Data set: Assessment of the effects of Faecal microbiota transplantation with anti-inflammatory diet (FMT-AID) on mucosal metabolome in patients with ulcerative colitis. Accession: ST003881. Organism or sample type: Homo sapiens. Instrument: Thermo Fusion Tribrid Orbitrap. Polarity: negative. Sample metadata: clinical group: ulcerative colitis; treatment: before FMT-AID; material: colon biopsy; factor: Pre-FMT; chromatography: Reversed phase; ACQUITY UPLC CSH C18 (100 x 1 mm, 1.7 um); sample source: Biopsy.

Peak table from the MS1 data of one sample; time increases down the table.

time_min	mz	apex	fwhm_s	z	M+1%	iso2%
6.53	219.9517	3.1e4	144	-	-	-
6.53	545.2670	2.7e4	7	-	-	-
6.53	159.9793	2.5e4	140	-	-	-
6.53	497.2739	1.9e4	17	-	-	-
6.53	344.2197	1.8e4	8	-	-	-
6.53	148.9497	1.7e4	135	-	-	-
6.53	570.2901	1.7e4	7	-	-	-
6.53	154.9186	1.6e4	146	-	-	-
6.56	318.1463	8.0e4	12	1	17	-
6.56	573.2902	7.4e4	9	-	-	-
6.56	177.9570	5.5e4	184	-	-	-
6.56	226.9661	4.5e4	165	-	-	-
6.56	163.8974	3.7e4	88	-	-	-
6.56	160.9763	3.5e4	205	-	-	-
6.56	348.1567	2.9e4	9	-	-	-
6.56	119.9075	2.8e4	88	-	-	-
6.56	588.2438	2.1e4	9	-	-	-
6.56	345.1575	2.1e4	12	-	-	-
6.56	228.9968	2.0e4	146	-	-	-
6.56	400.2209	1.7e4	9	-	-	-
6.56	718.2922	1.6e4	19	-	-	-
6.59	173.9262	1.7e5	161	-	-	-
6.59	667.0937	8.6e4	114	-	-	-
6.59	330.2042	6.3e4	14	-	-	-
6.59	371.9016	4.1e4	106	-	-	-
6.59	343.1995	3.4e4	21	-	-	-
6.59	488.2737	3.1e4	10	-	-	-
6.59	620.7801	2.5e4	7	-	-	-
6.59	689.0757	1.6e4	118	-	-	-
6.62	243.1718	6.9e4	14	-	-	-
6.62	175.0613	6.6e4	16	-	-	-
6.62	116.9301	5.6e4	99	-	-	-
6.62	286.1778	4.2e4	27	-	-	-
6.62	101.9413	3.9e4	59	-	-	-
6.62	178.9777	3.6e4	160	-	-	-
6.62	325.8627	2.5e4	106	-	-	-
6.62	423.2034	2.3e4	17	-	-	-
6.62	459.2108	2.3e4	9	-	-	-
6.62	358.1991	2.1e4	19	-	-	-
6.62	193.9520	2.0e4	107	-	-	-
6.62	174.9265	1.9e4	47	-	-	-
6.62	130.9366	1.8e4	47	-	-	-
6.62	593.2944	1.8e4	7	-	-	-
6.62	161.9357	1.7e4	47	-	-	-
6.65	229.8744	6.4e4	109	-	-	-
6.65	316.1885	5.9e4	14	-	-	-
6.65	146.9612	3.1e4	210	-	-	-
6.65	442.2321	2.4e4	7	-	-	-
6.65	380.1836	2.3e4	9	-	-	-
6.65	516.2691	2.0e4	10	-	-	-
6.65	267.8484	1.8e4	100	-	-	-
6.65	213.9152	1.7e4	111	-	-	-
6.68	231.9318	1.5e5	306	-	-	-
6.68	263.1044	8.5e4	19	-	-	-
6.68	335.8916	5.1e4	113	-	-	-
6.68	616.3334	3.9e4	10	-	-	-
6.68	161.0821	2.7e4	14	-	-	-
6.68	428.2529	2.5e4	12	-	-	-
6.68	231.8714	2.3e4	158	-	-	-
6.68	390.1683	1.9e4	9	-	-	-
6.68	607.3120	1.8e4	10	-	-	-
6.71	769.8627	9.4e4	10	2	86	-
6.71	552.2754	6.7e4	9	2	59	-
6.71	300.1937	6.7e4	16	-	-	-
6.71	568.7677	5.0e4	10	2	49	-
6.71	458.2274	4.3e4	9	-	-	-
6.71	253.1088	3.0e4	17	-	-	-
6.71	362.1732	3.0e4	12	-	-	-
6.71	136.8631	3.0e4	17	-	-	-
6.71	686.3512	2.4e4	7	-	-	-
6.71	304.5265	2.2e4	165	-	-	-
6.71	262.1284	2.1e4	45	-	-	-
6.71	776.8597	1.9e4	12	-	-	-
6.71	649.0831	1.7e4	137	-	-	-
6.73	102.9488	9.1e4	38	-	-	-
6.73	529.2648	8.8e4	10	1	24	-
6.73	661.7848	6.6e4	9	2	73	-
6.73	326.9041	6.4e4	52	-	-	-
6.73	103.9202	6.2e4	107	-	-	-
6.73	124.0075	4.1e4	12	-	-	-
6.73	207.9191	3.9e4	12	-	-	-
6.73	188.9334	3.8e4	12	-	-	-
6.73	371.1948	3.5e4	9	-	-	-
6.73	164.8364	3.1e4	23	-	-	-
6.73	394.8917	2.7e4	71	-	-	-
6.73	320.8871	2.7e4	42	-	-	-
6.73	637.8243	2.3e4	9	-	-	-
6.73	855.9358	2.1e4	7	2	65	-
6.73	241.1200	2.0e4	9	-	-	-
6.73	104.9280	1.7e4	102	-	-	-
6.73	576.7053	1.6e4	23	-	-	-
6.76	132.8679	1.6e5	33	-	-	-
6.76	160.8423	1.3e5	12	-	-	-
6.76	162.8393	1.3e5	10	-	-	-
6.76	180.8998	1.2e5	37	-	-	-
6.76	258.9164	1.2e5	49	-	-	-
6.76	134.8650	7.3e4	30	-	-	-
6.76	170.8711	7.2e4	10	-	-	-
6.76	136.9100	5.7e4	10	-	-	-
6.76	126.8812	5.0e4	10	-	-	-
